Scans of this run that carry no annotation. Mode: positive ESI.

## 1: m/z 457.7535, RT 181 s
ProductMz;intensity
86.1011;19
102.0599;20
120.0831;16
129.1060;32
136.0784;35
147.1134;12
173.1303;32
175.1181;20
183.1467;13
185.1667;15
186.1234;14
197.1304;15
201.1222;27
212.1051;14
215.1389;100
216.1383;13
226.1212;12
227.1110;14
229.1177;15
229.1548;52
230.0774;29
230.1170;15
231.0988;40
233.1502;12
243.1328;47
258.1420;13
260.1568;11
272.1606;39

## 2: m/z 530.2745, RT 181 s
ProductMz;intensity
86.1018;27
102.0581;19
116.0732;16
129.1052;78
136.0781;26
143.1207;19
147.1156;22
155.0842;33
167.0830;16
171.0777;20
173.0941;33
173.1306;40
183.1492;30
185.0592;21
185.0934;20
186.0869;17
187.1092;41
201.1231;16
202.0824;17
203.1022;31
215.1392;17
216.0994;17
229.1551;100
230.0779;44
230.1510;23
231.0943;32
240.1345;28
244.1649;45

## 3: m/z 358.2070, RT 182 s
ProductMz;intensity
84.0498;17
86.1021;51
88.0461;10
101.0760;13
110.0754;13
114.0700;7
116.0730;20
120.0820;10
129.0697;8
129.1047;22
141.1051;19
156.1043;31
157.1044;10
158.0951;30
175.1201;61
183.1136;20
187.1084;12
196.1444;13
197.1294;29
201.1252;100
202.1285;10
214.1567;25
215.1392;15
229.1258;29
242.1501;14
243.1371;12
246.1568;30
247.1122;8

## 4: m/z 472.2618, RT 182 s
ProductMz;intensity
86.1018;37
129.1057;76
141.0672;19
147.0790;23
147.1148;22
157.0990;64
158.0952;26
161.0925;37
173.1300;30
183.1143;20
185.0958;25
186.0886;71
201.1246;100
212.1028;43
215.1397;20
216.0987;27
227.1050;26
229.1160;52
240.0978;20
244.0924;63
258.1104;50
260.1606;22
272.1241;91
283.1388;23
299.2059;25
343.1580;29
357.2147;21
371.1875;20

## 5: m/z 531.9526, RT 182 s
ProductMz;intensity
86.1015;15
101.0761;15
129.1051;29
155.0826;11
169.0974;14
173.0932;21
173.1313;43
175.1214;13
183.0797;11
187.1106;23
201.1234;38
203.1026;10
211.1430;12
215.1389;19
216.0968;23
229.1219;11
229.1539;100
230.0759;38
230.1566;29
231.0950;22
243.1362;15
244.1626;19
300.1903;17
301.1472;16
302.1314;15
398.1663;13
416.2448;11
530.2789;13

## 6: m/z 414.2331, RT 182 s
ProductMz;intensity
84.0865;47
86.1029;48
102.0598;47
110.0742;51
116.0741;47
129.1065;100
130.0903;75
136.0802;45
141.0677;35
143.1202;42
147.1159;87
159.0776;36
173.1290;35
175.1199;38
183.1135;40
187.0740;82
187.1113;49
189.1252;46
197.1305;42
200.1371;61
201.1228;65
215.1394;67
228.1316;38
229.1181;49
229.1576;64
246.1495;36
246.1773;35
328.1964;88

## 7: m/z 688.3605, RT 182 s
ProductMz;intensity
84.0842;5
86.1022;13
129.1052;12
136.0812;5
147.1139;10
155.0851;5
173.1316;7
183.1130;9
200.1406;6
201.1243;32
215.1396;19
226.1199;8
226.1548;14
227.1050;6
228.1351;7
229.1100;8
229.1528;7
243.1069;13
244.1653;100
245.1667;18
296.1958;54
297.1996;11
314.2056;23
315.2126;5
375.2034;23
376.2028;6
428.2165;5
686.3784;8

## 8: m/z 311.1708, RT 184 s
ProductMz;intensity
84.0473;12
84.0875;16
86.1021;29
110.0747;26
115.0892;18
116.0749;26
120.0859;100
121.0841;13
129.0633;10
129.1078;41
130.0925;15
136.0766;20
139.0879;15
141.1055;12
147.1149;23
158.0954;39
171.0814;16
175.1207;84
191.1140;12
197.1279;11
201.1255;12
229.1342;24
230.1018;10
231.1123;12
235.1105;39
244.1655;14
246.1547;11
270.1929;11

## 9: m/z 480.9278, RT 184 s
ProductMz;intensity
84.0863;34
110.0751;43
129.1053;73
130.0521;44
136.0787;38
143.1207;32
147.0786;41
147.1151;52
155.0837;57
169.1019;34
173.0945;48
173.1295;55
175.1206;100
187.1076;86
187.1449;73
189.0861;35
201.1248;82
215.1044;46
215.1341;30
217.0815;57
229.1173;33
244.1656;77
263.1412;33
274.1884;89
357.2123;55
373.2569;59
430.2281;38
460.2894;65

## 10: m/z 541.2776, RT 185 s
ProductMz;intensity
86.1003;6
101.0749;5
110.0742;3
129.1052;5
136.0791;9
142.1239;3
143.1210;4
147.1174;7
169.1337;3
173.1297;4
187.1452;100
188.1490;12
199.1088;3
200.1384;5
201.1219;5
215.1393;23
227.1048;3
228.0995;3
228.1316;3
242.1512;3
258.1426;7
265.1217;3
275.1696;6
278.1123;4
366.1298;3
388.2556;3
480.1715;7
539.3115;3

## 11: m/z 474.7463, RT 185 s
ProductMz;intensity
86.1024;86
102.0597;33
129.1052;91
136.0772;42
147.0792;31
173.1295;35
185.0938;35
185.1656;42
187.1464;42
200.1387;39
201.1223;84
203.1021;43
212.1063;38
213.0933;31
213.1605;46
215.1380;92
216.0975;80
217.1173;48
222.1121;41
227.1731;30
229.1182;52
229.1561;37
233.1517;42
242.1491;38
243.1340;100
244.0944;34
245.0774;37
260.1576;47

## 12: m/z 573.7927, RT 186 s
ProductMz;intensity
84.0870;26
129.1036;64
146.0648;43
147.1160;54
174.0622;43
187.1087;39
197.1274;42
201.1227;35
215.1382;80
217.0848;32
219.1320;27
226.1145;35
227.1019;35
229.1135;33
242.1526;36
243.1328;36
244.0934;30
244.1249;48
245.1137;26
257.1600;37
258.1461;100
275.1705;74
334.1398;34
343.1628;32
357.1822;31
374.2426;32
456.2456;32
573.7935;89

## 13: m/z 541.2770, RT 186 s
ProductMz;intensity
86.1026;19
101.0761;16
120.0826;17
129.1059;48
136.0773;25
156.0792;14
169.1364;23
171.1161;15
171.1518;17
173.1289;19
187.1081;24
187.1455;100
197.1311;25
200.1441;15
201.1242;19
209.0906;20
215.1387;66
227.1064;22
228.1255;17
229.1185;20
229.1554;19
242.1472;18
243.1329;24
244.1266;15
249.1218;15
279.0948;14
358.1922;15
539.3146;14

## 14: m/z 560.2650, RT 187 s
ProductMz;intensity
102.0591;20
132.1039;16
136.0794;22
147.0752;15
173.1317;18
183.1517;19
185.0941;18
185.1649;51
187.1072;41
197.1261;16
199.1104;16
201.1230;34
211.1442;16
213.1585;22
215.1410;27
217.0845;33
229.1187;18
231.0972;21
300.1851;15
327.1307;15
330.1612;28
331.1244;15
338.0833;100
342.2025;15
344.1763;17
355.1555;15
384.1819;15
558.3043;30

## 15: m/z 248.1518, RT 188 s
ProductMz;intensity
84.0849;11
91.0628;9
107.0539;15
110.0753;20
110.1007;6
112.1164;38
113.0748;21
119.0534;15
120.0605;10
120.0872;8
129.1427;7
131.0503;12
147.0441;6
155.1202;53
163.0378;6
169.1067;5
175.1202;7
179.0842;8
179.1345;6
180.0886;5
181.0627;5
182.0745;18
197.0964;13
207.0809;7
210.0686;19
213.0929;5
225.0900;100
226.0954;24

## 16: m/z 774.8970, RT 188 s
ProductMz;intensity
169.1004;9
187.1088;9
203.1376;9
240.1333;20
241.0818;12
245.1482;8
284.2002;11
316.1099;16
342.1290;57
360.1396;32
403.2529;7
412.2180;11
413.1660;95
414.1678;17
431.1735;100
432.1732;16
472.2704;8
555.2992;8
559.8156;10
560.3250;8
599.2662;12
640.3685;15
654.2883;8
670.3040;27
671.3053;8
771.3732;14
771.4170;15
772.4123;46

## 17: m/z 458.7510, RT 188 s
ProductMz;intensity
86.1016;55
120.0854;56
128.1106;46
129.1054;66
130.0537;36
132.1049;38
143.1204;41
147.1140;80
159.0916;37
171.1157;41
173.1313;50
175.1202;34
183.1148;42
187.1095;62
197.1271;42
199.1818;74
201.1253;100
215.1067;35
215.1398;81
226.1176;44
227.1031;54
227.1731;34
228.1316;45
229.1174;65
243.1339;58
260.1954;32
270.1770;32
330.1656;40

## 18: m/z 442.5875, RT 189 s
ProductMz;intensity
86.1022;11
129.1053;32
143.0484;9
143.1205;15
169.0980;12
175.1199;16
183.1145;10
185.0567;27
186.0886;9
186.1239;22
195.0397;11
197.1295;8
200.1414;9
202.0824;13
213.0508;10
215.1389;9
228.1338;16
229.1543;100
230.0770;32
230.1528;22
242.1487;11
271.1749;7
280.1266;10
298.1386;20
299.1691;11
339.2003;9
359.2397;8
439.2640;9

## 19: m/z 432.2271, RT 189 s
ProductMz;intensity
86.1019;45
120.0837;26
129.1049;33
130.0882;15
142.1236;26
147.1153;23
171.1126;17
173.1292;49
185.1665;50
187.1450;100
199.1103;24
201.1234;41
203.0992;15
204.1343;18
215.1386;66
217.1338;53
227.1028;26
229.1534;71
230.1568;33
233.1514;21
245.1288;48
258.1446;30
263.1390;19
276.1570;32
318.1759;18
374.1686;39
387.1870;37
405.1968;21

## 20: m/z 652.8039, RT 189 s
ProductMz;intensity
129.1048;76
130.1088;11
147.1154;30
199.1077;11
226.1180;37
227.1171;15
228.1326;11
229.0910;13
229.1560;11
244.1278;34
244.1657;13
259.0959;21
276.1557;28
301.1053;23
314.1698;54
342.1787;21
355.1579;22
373.1709;14
389.2369;13
399.2602;12
430.1475;46
431.1502;14
543.2269;21
544.2189;14
589.3204;12
650.2562;12
650.3864;14
652.8043;100

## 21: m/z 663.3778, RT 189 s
ProductMz;intensity
129.1052;3
157.1348;3
175.1219;5
185.1286;6
229.1514;3
230.0761;29
231.0809;3
242.1508;4
284.1972;3
315.1593;5
343.1578;10
344.1610;3
360.1881;4
385.1503;3
403.1642;3
430.1520;3
456.2935;12
457.2909;5
471.2194;2
492.3031;5
492.8023;4
511.2093;3
528.2411;5
529.2395;3
584.3806;3
660.3521;5
661.3187;9
663.3783;100

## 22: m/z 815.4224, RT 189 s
ProductMz;intensity
129.1060;72
174.0582;35
197.0943;15
215.1410;17
228.1700;26
229.1235;17
229.1556;55
243.1380;20
244.1307;22
244.1683;16
272.1578;14
301.1038;13
303.0979;100
304.0998;18
329.1463;14
329.1829;13
371.2015;18
377.1447;17
402.1621;42
408.2248;21
412.1900;16
442.2342;30
470.2564;21
498.2505;17
604.3409;41
627.3042;15
638.3034;15
813.4152;26

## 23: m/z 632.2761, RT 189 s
ProductMz;intensity
86.1007;18
102.0599;46
120.0833;17
129.1058;14
136.0787;19
143.1203;14
172.0621;71
175.1177;15
185.0930;15
185.1307;22
187.1088;24
197.1310;28
203.1416;15
213.0907;13
215.1386;100
227.1013;14
229.1181;21
229.1550;35
231.0972;31
241.0810;27
243.1316;30
244.1667;14
258.1085;16
259.0914;78
260.0962;16
301.1034;72
302.1040;15
430.1436;60

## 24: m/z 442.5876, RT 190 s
ProductMz;intensity
86.1018;21
129.1048;37
131.1201;9
143.1199;19
158.0928;9
169.0984;14
175.1210;20
183.1134;11
183.1506;11
185.0558;28
186.0890;12
186.1242;27
195.0395;11
202.0828;12
213.0492;11
215.1365;11
225.1230;10
228.1333;13
229.1536;100
230.0761;33
230.1517;25
238.1181;9
242.1491;22
280.1283;9
298.1370;20
299.1683;11
339.1992;9
439.2644;11

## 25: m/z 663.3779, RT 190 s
ProductMz;intensity
116.0755;10
129.1044;15
175.1222;16
201.1278;8
229.1574;17
230.0757;99
242.1442;8
245.1279;9
284.1929;9
315.1610;20
316.1606;9
343.1576;35
344.1630;10
360.1802;8
403.1633;8
454.2096;10
456.2872;31
458.1693;13
471.2218;12
493.2294;9
511.2100;10
528.2388;21
584.3860;15
624.2949;8
660.3146;16
660.3796;16
661.3184;36
663.3749;100

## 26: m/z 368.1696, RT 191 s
ProductMz;intensity
84.0856;11
86.1013;11
107.0513;21
110.0753;19
119.0530;19
120.0849;85
129.1060;38
136.0775;100
146.0636;17
156.0766;14
173.1293;88
174.0549;18
174.1358;20
175.1211;69
198.0569;16
199.0706;11
201.1245;21
203.1164;12
207.1128;21
216.0652;28
217.0830;40
227.0629;13
231.1107;21
245.0786;28
249.1244;16
253.0447;13
303.2144;33
304.2178;13

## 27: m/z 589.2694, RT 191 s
ProductMz;intensity
86.1013;9
129.1056;4
143.1209;2
147.1159;2
157.1349;100
158.1388;10
185.1291;82
185.1666;9
186.1322;9
187.1053;3
201.1236;3
203.1052;2
212.1083;2
213.1594;5
215.1386;4
228.1326;2
229.1539;3
239.1734;4
272.1703;3
284.1956;10
285.1562;3
357.1736;2
360.1399;2
387.2193;3
497.2143;5
497.7110;3
587.3475;3
589.2684;13

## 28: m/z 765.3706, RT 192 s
ProductMz;intensity
147.0749;6
175.1183;7
182.0858;6
185.1641;10
187.1098;7
201.1250;12
203.1017;19
228.1366;7
247.1130;7
337.1950;7
351.1654;7
365.1883;18
366.1951;8
375.1771;6
378.1575;6
403.1648;7
411.1782;7
417.2416;7
463.2186;7
522.2389;6
562.2856;23
563.3013;6
586.2888;6
600.2482;6
745.3892;7
762.3699;11
763.3810;17
765.3646;100

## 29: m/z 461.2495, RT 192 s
ProductMz;intensity
86.1017;27
110.0745;17
120.0820;19
129.1064;19
136.0781;15
143.1214;15
147.1153;39
157.1357;100
171.1122;16
173.1283;21
175.1212;17
185.1279;15
187.1088;23
187.1461;20
188.0711;29
201.1245;37
215.1376;28
219.1336;19
228.1341;20
229.1181;15
230.0783;47
233.1493;25
244.1301;16
246.1799;18
247.0736;33
263.1385;16
344.1171;31
461.2489;39

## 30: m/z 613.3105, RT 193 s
ProductMz;intensity
129.1050;20
136.0767;12
143.1201;19
147.0778;8
147.1149;16
171.1140;24
187.1094;17
200.1056;12
201.1227;10
202.0820;11
213.0878;11
215.1389;17
217.1185;100
218.1221;8
229.1567;15
230.0763;20
243.1334;11
246.1569;9
260.1624;9
284.1938;15
287.0983;15
332.1459;33
399.2254;25
400.2273;11
440.2445;13
442.2277;35
445.2360;9
613.3130;48

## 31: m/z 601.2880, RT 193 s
ProductMz;intensity
86.1023;6
129.1062;7
143.1212;6
145.0982;11
148.0635;5
171.1135;9
173.0979;9
173.1290;9
185.0929;6
201.1237;100
202.1292;9
215.1398;8
228.1336;15
229.1173;42
229.1521;9
232.1429;6
263.0873;10
286.1373;7
288.1180;11
312.1505;6
313.2196;23
330.1654;17
341.2164;12
383.1870;7
442.2732;14
456.2361;5
571.3123;9
601.2911;7

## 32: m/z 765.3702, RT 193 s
ProductMz;intensity
203.1042;13
204.0872;12
215.1438;8
217.1215;6
227.0929;6
228.1339;7
229.1252;7
239.1528;9
244.1290;9
260.1496;7
261.1457;6
264.1427;7
286.1372;8
300.1587;8
379.1605;6
381.1807;6
472.2057;7
550.2945;6
562.2844;19
595.2748;7
623.2844;6
761.3963;12
762.3242;12
762.4084;25
762.8596;7
763.3613;21
763.4300;14
765.3639;100

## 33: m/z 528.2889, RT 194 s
ProductMz;intensity
86.1019;25
129.1048;30
130.0529;39
147.0788;100
148.0818;9
155.0849;10
197.1316;10
199.1072;8
199.1468;10
201.0858;12
201.1241;9
212.1028;22
213.0867;11
213.1610;13
215.1376;15
217.1173;12
223.1557;8
229.1252;10
229.1546;41
230.1564;9
243.1341;17
244.1259;10
260.1591;22
280.1656;12
327.1305;11
371.2245;11
470.2959;15
528.2916;10

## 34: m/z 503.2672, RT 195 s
ProductMz;intensity
86.1031;81
102.0576;27
110.0757;34
120.0841;49
129.1062;73
136.0788;35
143.1217;31
159.0911;42
167.0830;24
171.1153;24
183.1149;24
183.1507;43
185.0967;33
187.0816;25
187.1050;28
187.1432;30
189.0903;26
189.1255;32
195.0789;29
197.1307;61
199.1060;26
213.0897;46
215.1396;95
216.1099;25
226.1149;24
231.0974;41
240.0972;25
243.1341;100

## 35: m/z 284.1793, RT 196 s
ProductMz;intensity
83.0660;5
84.0495;5
86.1019;17
93.0503;5
95.0659;9
110.0754;100
116.0745;12
120.0860;5
130.0985;6
156.1159;8
157.1359;20
158.0944;15
159.0952;4
175.1202;77
176.1231;7
178.1349;58
179.1385;7
185.1308;6
197.1270;5
206.1300;7
223.1550;75
224.1576;14
233.1400;17
250.1673;8
251.1501;63
252.1519;11
253.1655;5
271.1760;13

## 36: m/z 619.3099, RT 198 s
ProductMz;intensity
86.1006;10
129.1057;16
136.0776;13
147.1154;28
155.0849;11
174.0598;48
175.1194;20
185.0928;13
187.0743;10
198.0851;16
201.1252;12
215.1398;12
216.0960;9
227.1029;10
254.1155;11
260.1984;27
281.1221;12
289.0846;100
290.0851;11
299.1359;19
331.2280;11
332.1263;19
360.1206;86
361.1246;14
372.1856;12
477.9909;11
540.0022;27
619.3075;65

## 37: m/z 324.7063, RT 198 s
ProductMz;intensity
84.0513;5
84.0863;32
86.1019;45
87.1069;9
110.0750;7
120.0845;100
121.0880;14
129.0651;6
129.1054;49
130.0905;35
141.1036;8
147.1155;35
156.0797;4
157.1339;4
158.0928;5
171.1121;5
175.1194;7
186.1255;17
187.1105;6
191.1192;33
199.1813;18
204.1345;85
205.1348;6
219.1106;18
233.1639;12
253.0954;5
275.1705;34
276.1721;5

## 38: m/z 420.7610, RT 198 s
ProductMz;intensity
86.1016;40
120.0854;23
129.1045;26
130.0904;13
136.0779;30
147.1153;41
155.0839;32
185.1265;11
187.0810;11
197.1282;25
199.1820;99
200.1843;14
201.1262;15
215.1388;13
217.1361;13
218.1488;21
227.1789;22
228.1338;17
244.1300;11
256.1281;11
258.1442;14
284.1226;100
300.1570;25
307.6821;13
331.2321;22
369.2141;15
373.2060;16
397.2075;29

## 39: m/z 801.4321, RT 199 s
ProductMz;intensity
173.0955;10
203.1044;57
215.1375;11
229.1520;10
243.1344;11
274.1375;25
286.1728;27
314.1706;15
326.1673;9
344.1785;21
357.2135;21
379.2029;12
397.2051;49
398.2125;11
415.2182;68
468.2480;27
486.2530;47
487.2485;12
500.3042;11
510.2940;17
528.3059;53
529.3118;23
554.3156;12
571.3489;21
581.3326;31
599.3399;100
600.3445;42
801.4299;33

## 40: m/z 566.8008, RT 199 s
ProductMz;intensity
120.0845;49
129.1048;61
136.0776;53
159.0789;50
171.1141;31
171.1503;38
185.1297;28
187.0732;31
187.1104;30
199.1425;33
201.1245;83
214.1191;37
215.1431;55
226.1184;32
228.1383;29
229.1196;30
229.1523;29
235.1017;36
243.1431;47
258.1453;100
329.1778;35
379.0822;32
427.0990;49
463.2178;51
469.1065;32
511.1242;55
529.1354;58
547.1445;47

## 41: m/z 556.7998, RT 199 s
ProductMz;intensity
101.0758;18
129.1052;7
175.1127;8
185.0927;8
187.1040;7
197.1294;8
200.1405;7
201.1239;46
203.1026;7
213.0877;11
215.1378;9
227.0997;7
228.1358;10
229.1176;44
229.1538;12
242.1508;18
246.1470;10
312.1575;9
314.1718;9
328.1942;15
329.1441;8
331.1974;15
356.1219;10
357.1763;100
427.1724;13
442.2590;7
470.2617;13
556.8016;47

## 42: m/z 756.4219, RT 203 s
ProductMz;intensity
173.0951;11
197.1291;17
200.1357;8
215.1386;8
217.1189;8
228.1336;10
229.1505;11
240.1362;8
244.1303;8
272.1608;100
277.1186;7
284.1581;8
285.1584;8
368.1913;24
369.1947;10
371.2245;7
372.1909;7
386.2016;8
413.2531;9
439.2617;23
440.2384;9
457.2751;29
467.2608;74
468.2659;14
485.2658;34
486.2751;10
754.3707;8
756.4205;19

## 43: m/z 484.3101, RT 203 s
ProductMz;intensity
84.0881;14
86.1023;15
110.0760;21
120.0852;28
129.1062;25
136.0768;24
141.1064;39
147.1161;19
155.0811;22
157.1358;21
158.0974;13
169.0989;94
170.1022;14
173.1298;16
175.1212;27
183.1504;47
185.0965;13
185.1302;21
187.1125;14
187.1443;100
203.1401;19
211.1432;76
212.1441;15
213.0888;26
215.1390;34
282.1797;88
371.2315;18
425.2137;17

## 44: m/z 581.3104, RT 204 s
ProductMz;intensity
120.0838;8
129.1037;6
136.0778;8
145.0992;6
147.1149;9
173.0944;16
187.1103;7
197.1292;11
201.1228;11
215.1390;100
216.1439;12
225.1232;12
229.1203;12
243.1320;29
263.1377;5
286.1416;6
286.1740;10
308.1622;9
326.1716;33
327.1745;6
344.1729;7
351.2018;5
379.2003;15
397.2061;32
415.2163;11
510.2872;8
563.2845;41
564.2904;18

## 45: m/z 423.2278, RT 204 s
ProductMz;intensity
86.1019;22
110.0752;54
120.0846;23
129.1044;50
136.0776;14
141.0687;40
147.1153;45
158.0982;16
159.0937;100
169.0626;38
175.1194;33
183.1134;16
186.0898;43
187.0898;16
200.1407;27
201.1266;20
211.1436;14
223.1549;17
228.1348;17
229.1550;16
242.1471;20
244.1649;13
246.1805;41
254.1505;33
258.1607;28
274.1189;26
302.1125;26
415.2033;17

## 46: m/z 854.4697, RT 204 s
ProductMz;intensity
187.1078;10
200.1029;10
228.1339;12
314.1453;6
328.1663;8
341.2165;10
356.1920;10
425.1745;10
427.2263;14
441.2483;8
442.2056;11
469.2771;7
510.2663;8
527.2967;9
538.2579;35
539.2676;6
540.3136;7
555.2882;64
556.2937;18
623.3560;15
640.3788;13
650.3597;6
651.3441;42
652.3443;12
668.3709;100
669.3763;44
670.3754;11
854.4641;28

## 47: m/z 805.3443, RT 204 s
ProductMz;intensity
147.1135;10
217.0874;8
245.0763;15
332.1081;20
397.1343;16
415.1439;25
416.1464;9
433.1593;18
468.1718;34
469.1800;12
486.1807;68
504.1922;46
558.2549;25
575.2163;11
589.2714;13
599.2659;30
600.2831;12
617.2775;54
618.2785;15
619.2826;8
680.3220;9
698.3380;18
699.3256;11
716.3448;22
717.3495;11
796.8457;9
803.4066;36
805.3461;100

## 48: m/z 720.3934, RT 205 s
ProductMz;intensity
101.0764;16
141.1072;12
169.0984;10
186.0899;12
200.1030;21
215.1399;17
226.1185;12
243.1367;12
297.1549;33
298.1538;9
315.1301;10
325.1853;11
368.2262;12
396.2227;48
397.2224;11
409.1701;19
424.2107;9
442.2247;17
458.2191;8
480.2087;20
483.2538;12
557.2571;14
566.2910;13
584.3027;12
628.3385;24
717.3846;8
718.3677;24
720.3964;100

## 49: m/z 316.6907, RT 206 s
ProductMz;intensity
84.0493;15
84.0861;30
86.1020;25
103.0585;8
110.0735;12
120.0844;100
121.0857;8
129.1044;94
130.0524;49
141.1057;7
146.0618;13
147.0789;12
152.1458;9
157.1366;17
158.0999;8
175.1193;10
181.1340;16
183.1485;8
188.0710;46
197.1658;24
217.1355;28
218.1370;8
224.1776;29
225.1646;11
231.1486;7
242.1864;11
245.1311;15
271.1730;8

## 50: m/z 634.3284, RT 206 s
ProductMz;intensity
155.0835;10
173.0922;20
187.1071;8
201.0882;18
215.1412;11
227.0990;7
228.1339;15
229.1565;9
230.0776;25
244.1653;23
245.1263;7
258.1086;7
263.1381;7
284.1234;14
294.1446;6
295.1281;15
300.1645;8
315.1666;11
343.1610;44
355.1944;8
391.1969;53
392.1979;16
490.2308;13
504.2789;11
505.7795;8
534.2893;11
632.3756;100
634.3245;17

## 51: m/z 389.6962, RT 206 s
ProductMz;intensity
103.0575;12
110.0761;71
120.0839;100
121.0871;15
129.1056;30
130.0891;28
136.0784;16
141.1036;11
143.1213;19
147.1158;30
159.0959;18
166.0643;10
173.1314;30
175.1210;19
183.1533;16
187.1461;21
195.0858;10
197.1053;14
199.1451;19
200.1059;12
200.1387;19
201.1252;28
212.1173;13
235.1182;33
236.1201;12
244.1703;14
257.1376;19
285.1362;15

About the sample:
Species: Mus musculus
Instrument: maXis 4G
Study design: Mice were gavaged with vehicle or bile acids (glycocholic, taurocholic, a mix of novel phenylalanocholic, leucocholic and tyrosocholic acids, and PLT). Feces, blood and gut and liver tissues were sampled to follow bile acid metabolism and distribution.
Material: ileum
Treatment: taurocholic acid gavage
Extract: methanol-water (7:3)
Project: Bile acids gavage experiment
Keywords: bile acids, mice
Accession: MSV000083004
